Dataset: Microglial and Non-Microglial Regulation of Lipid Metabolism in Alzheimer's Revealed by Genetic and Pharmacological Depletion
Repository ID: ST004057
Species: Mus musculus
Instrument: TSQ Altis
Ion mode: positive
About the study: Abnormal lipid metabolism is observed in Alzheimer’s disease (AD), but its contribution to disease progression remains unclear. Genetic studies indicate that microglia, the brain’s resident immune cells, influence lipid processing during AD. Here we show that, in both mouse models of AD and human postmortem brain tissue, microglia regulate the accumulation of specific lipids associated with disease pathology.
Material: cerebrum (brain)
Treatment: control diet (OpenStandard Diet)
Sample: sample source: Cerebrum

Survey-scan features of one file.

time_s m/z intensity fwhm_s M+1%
9 377.1 1.3e5 4 -
9 409.2 1.2e5 5 -
9 282.1 1.1e5 4 -
9 530.1 9.7e4 7 -
9 394.2 9.6e4 4 -
9 432.2 8.9e4 5 -
9 562.2 8.6e4 4 -
9 529.2 8.5e4 8 -
9 524.3 8.1e4 5 -
9 564.3 7.4e4 6 -
9 419.2 7.1e4 5 -
9 511.2 6.0e4 5 -
9 451.3 5.9e4 4 -
9 450.4 5.5e4 4 -
9 218.1 4.3e4 5 -
9 413.6 4.2e4 7 -
9 540.9 4.1e4 8 -
9 465.0 3.4e4 5 -
9 160.1 3.0e4 4 -
9 455.0 2.7e4 12 -
9 542.7 1.8e4 5 -
9 569.9 1.4e4 4 -
10 301.1 2.0e6 5 18
10 385.2 1.8e5 5 -
10 478.2 1.5e5 4 -
10 381.8 8.3e4 3 -
10 479.1 8.2e4 7 -
10 234.0 5.4e4 4 -
10 452.2 4.8e4 6 -
10 554.4 4.7e4 5 -
10 407.6 3.1e4 3 -
10 383.8 1.9e4 8 -
11 209.0 2.0e6 4 -
11 213.1 1.7e6 4 -
11 207.0 1.3e6 4 15
11 211.0 1.1e6 4 17
11 201.0 1.0e6 4 21
11 205.0 8.9e5 4 -
11 210.0 7.4e5 4 -
11 206.0 7.4e5 4 -
11 199.1 5.8e5 4 -
11 455.2 4.3e5 5 20
11 200.1 4.3e5 4 -
11 203.0 3.8e5 4 -
11 518.2 1.6e5 4 -
11 517.3 1.6e5 5 -
11 565.3 1.3e5 5 -
11 204.1 1.1e5 4 -
11 496.3 9.8e4 5 35
11 530.3 9.4e4 8 51
11 425.3 9.2e4 6 -
11 231.0 7.2e4 4 -
11 242.1 7.0e4 4 -
11 375.2 6.6e4 4 -
11 304.1 6.2e4 8 -
11 597.9 5.3e4 4 -
11 489.3 5.0e4 5 -
11 232.1 4.5e4 4 -
11 427.0 4.3e4 4 -
11 574.2 4.1e4 4 -
11 468.1 3.3e4 4 -
11 575.1 2.6e4 4 -
11 308.3 2.0e4 7 -
11 587.6 1.4e4 5 -
11 372.9 1.1e4 5 -
12 356.3 3.8e5 5 -
12 355.3 2.5e5 5 -
12 223.0 2.4e5 6 -
12 386.8 1.3e5 5 -
12 567.3 1.3e5 3 -
12 568.1 1.0e5 5 -
12 192.0 9.6e4 4 -
12 490.2 6.1e4 5 -
12 288.1 5.9e4 5 -
12 418.2 5.8e4 5 -
12 417.6 5.4e4 10 -
12 491.0 4.0e4 6 -
12 572.7 2.9e4 7 -
12 404.4 2.9e4 12 -
12 571.2 2.7e4 4 -
12 531.7 2.6e4 5 -
12 578.3 1.9e4 5 -
12 470.2 1.8e4 9 -
12 445.6 1.7e4 14 -
12 581.9 1.7e4 5 -
12 402.6 1.3e4 4 -
12 512.5 1.2e4 8 -
13 411.1 3.2e5 4 28
13 309.1 2.4e5 5 16
13 410.3 2.2e5 6 -
13 413.2 1.4e5 5 -
13 416.1 1.1e5 6 -
13 441.5 6.4e4 4 -
13 306.1 6.0e4 7 -
13 583.4 4.2e4 4 -
13 442.2 4.2e4 3 -
13 553.1 3.9e4 5 -
13 509.3 3.7e4 4 -
13 484.4 3.5e4 5 28
13 477.2 3.5e4 4 -
13 555.4 3.5e4 7 -
13 556.3 2.7e4 9 -
13 546.4 2.5e4 5 -
13 374.4 2.5e4 4 -
14 289.1 8.1e5 4 10
14 338.0 4.2e5 5 -
14 329.1 3.4e5 4 16
14 267.1 2.8e5 4 11
14 347.1 1.9e5 7 -
14 184.0 1.6e5 3 -
14 389.1 1.4e5 5 27
14 421.2 1.1e5 4 -
14 544.4 8.7e4 5 -
14 345.2 7.4e4 4 -
14 449.2 7.3e4 4 -
14 423.1 7.2e4 5 -
14 510.2 6.8e4 11 -
14 589.0 6.3e4 4 -
14 266.1 6.3e4 4 -
14 319.1 6.3e4 17 -
14 406.1 6.0e4 6 -
14 422.0 5.9e4 4 -
14 542.1 5.5e4 5 -
14 258.2 4.9e4 5 -
14 464.2 4.2e4 4 -
14 451.3 4.2e4 4 -
14 488.7 3.4e4 5 -
14 385.8 2.7e4 8 -
14 466.0 2.6e4 9 -
14 260.1 2.4e4 5 -
14 324.3 1.8e4 7 -
14 581.0 1.7e4 17 -
14 487.1 1.5e4 4 -
14 523.7 1.3e4 7 -
14 285.1 4.6e5 5 -
14 385.2 1.8e5 4 -
14 200.0 1.7e5 4 -
14 271.1 1.2e5 6 -
14 269.1 1.1e5 4 -
14 407.2 1.0e5 4 -
14 380.2 9.5e4 4 -
14 358.1 9.3e4 4 -
14 535.2 8.4e4 5 -
14 448.2 7.1e4 5 -
14 495.4 6.6e4 5 -
14 272.1 5.3e4 7 -
14 548.4 5.3e4 13 -
14 433.7 5.1e4 5 -
14 540.3 5.1e4 5 -
14 535.9 4.4e4 7 -
14 580.1 1.9e4 15 -
14 198.0 1.7e4 7 -
14 596.9 1.4e4 5 -
14 154.4 9.5e3 5 -
15 366.1 1.3e6 5 12
15 174.1 6.5e5 4 -
15 181.0 5.1e5 4 -
15 317.1 3.1e5 4 -
15 175.0 2.1e5 4 -
15 511.3 9.9e4 5 -
15 404.1 9.8e4 5 -
15 512.2 9.7e4 5 53
15 522.3 9.0e4 8 -
15 357.3 8.5e4 4 -
15 180.1 8.4e4 4 -
15 403.2 8.2e4 5 -
15 473.2 8.2e4 3 45
15 471.4 7.5e4 5 -
15 297.0 7.0e4 5 -
15 296.1 6.0e4 5 -
15 176.0 4.9e4 5 -
15 569.4 3.6e4 5 -
15 216.0 3.6e4 5 -
15 563.3 3.6e4 4 -
15 276.1 3.4e4 5 -
15 514.0 3.0e4 5 -
15 561.0 2.8e4 3 -
15 582.7 2.2e4 10 -
15 516.0 2.0e4 3 -
15 514.5 1.6e4 7 -
15 462.3 1.5e4 15 -
16 225.0 2.2e5 5 -
16 411.2 1.5e5 4 -
16 409.5 8.7e4 5 -
16 494.2 6.7e4 9 -
16 224.0 5.4e4 5 -
16 574.4 5.3e4 4 -
16 561.6 4.5e4 3 -
16 233.9 4.3e4 4 -
16 520.1 4.2e4 5 -
16 336.1 3.2e4 5 -
16 476.8 3.0e4 4 -
16 542.4 2.4e4 3 -
16 577.0 1.3e4 5 -
17 415.2 3.0e5 5 -
17 416.1 2.4e5 4 -
17 466.2 2.1e5 4 42
17 359.2 1.3e5 7 -
17 414.2 1.2e5 4 -
17 505.2 9.0e4 4 -
17 387.1 8.0e4 11 -
17 246.1 7.5e4 5 -
17 237.0 6.3e4 11 -
17 481.1 5.0e4 7 -
17 420.0 4.1e4 13 -
17 236.1 3.8e4 4 -
17 521.0 3.1e4 7 -
17 390.3 2.2e4 11 -
17 586.2 1.6e4 5 -
17 566.9 1.5e4 5 -
17 201.7 6.5e3 5 -
18 158.0 6.4e5 4 -
18 478.2 3.7e5 4 28
18 195.0 2.8e5 10 -
18 356.3 2.0e5 9 -
18 165.0 2.0e5 5 -
18 159.0 2.0e5 4 -
18 265.1 1.5e5 9 -
18 164.0 1.5e5 4 -
18 477.3 1.5e5 4 -
18 551.3 1.2e5 4 43
18 524.2 9.2e4 5 -
18 315.1 8.5e4 4 -
18 510.3 7.7e4 8 -
18 215.0 7.6e4 8 -
18 506.2 6.7e4 5 -
18 316.1 5.5e4 8 -
18 160.1 5.4e4 4 -
18 583.5 5.2e4 4 -
18 523.3 5.0e4 9 -
18 451.2 4.8e4 4 -
18 526.2 3.9e4 4 -
18 161.9 3.0e4 6 -
18 481.4 2.2e4 9 -
18 470.8 1.4e4 4 -
18 444.7 1.3e4 7 -
18 423.9 1.3e4 11 -
18 587.9 8.7e3 6 -
18 443.9 7.0e3 6 -
19 249.1 6.4e5 4 12
19 197.0 5.2e5 4 5
19 383.2 2.9e5 5 33
19 182.1 2.8e5 4 -
19 453.2 2.7e5 5 21
19 251.1 2.0e5 10 -
19 452.4 1.5e5 5 -
19 507.2 9.3e4 4 -
19 382.2 8.3e4 6 -
19 566.2 6.8e4 7 -
19 518.2 6.5e4 7 -
19 429.1 6.1e4 9 46
19 594.2 6.0e4 4 -
19 344.2 5.9e4 5 -
19 497.3 4.8e4 4 45
19 567.3 4.8e4 6 -
19 473.6 3.8e4 5 -
19 222.1 2.8e4 5 -
19 553.6 2.6e4 5 -
19 298.2 2.1e4 8 -
20 230.1 6.2e5 4 21
20 351.1 2.6e5 4 -
20 274.2 2.0e5 5 -
20 399.3 2.0e5 4 -
20 563.4 1.8e5 4 -
20 345.1 1.6e5 4 34
20 449.2 1.2e5 5 -
20 275.1 1.2e5 5 -
20 564.2 1.2e5 5 -
20 595.3 1.0e5 5 44
20 450.2 8.4e4 7 -
20 565.2 8.4e4 6 -
20 441.2 6.2e4 5 -
20 373.3 5.4e4 5 -
20 398.3 4.5e4 6 -
20 442.1 4.2e4 9 -
20 248.1 3.9e4 4 -
20 538.2 3.9e4 5 -
20 428.4 3.8e4 4 -
20 458.1 3.5e4 5 -
20 531.2 3.4e4 5 -
20 593.2 3.1e4 4 -
20 552.6 2.0e4 5 -
20 438.5 2.0e4 7 -
20 557.6 1.6e4 19 54
21 229.1 1.0e6 5 -
21 305.1 8.1e5 5 12
21 241.1 3.9e5 4 18
21 207.0 2.7e5 4 9
21 227.0 2.4e5 4 20
21 243.0 2.2e5 5 18
21 413.2 1.9e5 7 -
21 325.0 1.9e5 4 15
21 283.1 1.8e5 6 22
21 395.3 1.5e5 5 -
21 417.1 1.5e5 3 -
21 348.2 1.4e5 5 -
21 412.4 1.2e5 3 -
21 396.1 9.1e4 4 -
21 286.1 8.1e4 6 -
21 476.2 7.7e4 4 -
21 194.0 7.0e4 9 -
21 204.1 6.7e4 5 -
21 397.1 6.6e4 4 -
21 203.2 6.3e4 8 -
21 206.0 6.3e4 5 -
21 578.4 6.2e4 6 36
21 355.1 6.2e4 6 -
21 278.0 4.4e4 7 -
21 504.2 2.8e4 5 -
21 192.0 2.7e4 10 -
21 503.3 2.5e4 7 -
21 540.8 2.3e4 8 -
21 580.5 2.2e4 7 -
21 258.1 2.1e4 6 -
21 461.5 1.4e4 7 -
22 279.1 5.7e5 8 19
22 183.0 3.0e5 9 -
22 335.1 2.7e5 4 -
22 191.0 2.7e5 4 5
22 219.1 1.9e5 5 -
22 253.0 1.6e5 5 11
22 416.1 1.6e5 4 -
22 418.3 1.2e5 4 -
22 419.1 9.5e4 5 25
22 415.4 8.0e4 5 -
22 529.2 7.9e4 4 -
22 190.1 6.7e4 4 -
22 493.4 5.8e4 5 -
22 528.4 5.7e4 5 -
22 568.4 5.5e4 4 -
22 189.0 5.3e4 5 -
22 466.2 5.2e4 5 -
22 562.4 5.0e4 7 -
22 540.2 4.8e4 6 -
22 569.3 4.8e4 5 54
22 530.4 4.8e4 4 -
22 373.1 4.6e4 7 -
22 577.5 4.4e4 6 -
22 431.2 4.2e4 4 -
22 324.1 4.0e4 4 -
22 495.4 4.0e4 5 -
22 500.2 3.5e4 5 -
22 288.2 3.5e4 5 -
22 576.1 3.3e4 7 -
22 268.1 3.2e4 5 -
22 465.0 2.7e4 5 -
22 570.9 2.2e4 10 -
22 278.2 2.0e4 5 -
22 434.3 1.8e4 6 -
22 292.1 1.5e4 6 -
22 389.7 1.1e4 6 -
22 555.3 1.0e4 11 -
23 400.3 5.2e5 5 -
23 401.2 3.9e5 4 11
23 469.1 2.5e5 4 26
23 356.8 1.9e5 8 -
23 304.3 1.4e5 4 -
23 299.1 1.4e5 5 -
23 468.4 1.0e5 4 -
23 408.2 8.6e4 6 -
23 443.2 6.4e4 3 -
23 525.2 6.2e4 4 -
23 282.1 6.0e4 6 -
23 457.2 5.9e4 7 -
23 252.0 5.8e4 3 -
23 528.1 5.2e4 5 -
23 573.0 3.8e4 7 -
23 573.8 3.0e4 5 -
23 260.0 2.7e4 4 -
23 342.2 2.5e4 5 -
23 527.0 2.4e4 9 -
23 545.3 2.4e4 9 -
23 442.4 2.2e4 4 -
23 498.9 1.5e4 9 -
23 456.6 1.5e4 3 -
23 502.8 1.4e4 12 -
23 154.0 1.2e4 11 -
23 185.0 1.1e6 4 17
23 367.1 3.7e5 4 19
23 479.2 2.0e5 4 39
23 353.1 1.9e5 4 13
23 478.3 1.3e5 5 -
23 254.9 1.1e5 6 -
23 448.1 8.6e4 5 -
23 586.3 7.0e4 6 48
23 535.1 6.9e4 5 52
23 447.2 6.3e4 5 -
23 424.7 6.0e4 9 -
23 264.1 5.6e4 5 -
23 584.3 4.8e4 4 -
23 426.2 4.4e4 5 -
23 446.4 4.2e4 5 -
23 506.9 3.5e4 7 -
23 588.0 3.2e4 4 -
23 574.6 3.2e4 7 -
23 444.1 3.2e4 4 -
23 585.4 2.9e4 11 -
23 576.4 2.9e4 8 -
23 534.2 2.8e4 5 -
23 314.2 2.3e4 9 -
